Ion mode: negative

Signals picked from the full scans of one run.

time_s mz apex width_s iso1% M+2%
835 293.177 1.4e1 7 - -
835 162.841 6.4e0 5 - -
836 311.171 2.8e1 6 - -
836 144.925 2.4e1 4 - -
836 429.810 7.1e0 4 - -
837 174.869 1.7e1 7 - -
837 197.855 1.1e1 6 - -
838 134.896 4.5e1 7 - -
838 325.192 3.2e1 3 - -
838 176.835 9.5e0 3 - -
839 293.184 1.6e1 6 - -
839 476.190 1.1e1 6 - -
839 485.279 3.8e1 6 - -
839 353.196 1.5e1 4 - -
839 118.928 1.3e1 6 - -
840 339.197 1.6e1 7 - -
841 405.262 3.6e1 18 - -
841 117.927 3.6e1 14 - -
841 183.013 7.5e0 7 - -
842 170.834 5.0e1 73 - -
842 136.891 2.4e1 13 - -
842 135.895 7.1e0 4 - -
843 687.398 3.3e1 5 - -
843 137.011 1.7e1 5 - -
843 125.931 1.4e1 12 - -
844 137.008 2.2e1 18 - -
844 161.867 1.5e1 4 - -
845 172.832 3.8e1 8 - -
845 118.903 1.7e1 2 - -
845 494.098 1.6e1 5 - -
845 469.205 7.4e0 5 - -
846 406.272 1.0e1 7 - -
847 114.937 2.0e1 5 - -
847 163.866 1.3e1 2 - -
847 197.855 1.2e1 6 - -
847 101.930 1.0e1 2 - -
848 199.852 3.1e1 4 - -
848 168.837 2.9e1 17 - -
848 144.921 1.8e1 15 - -
848 174.868 1.4e1 7 - -
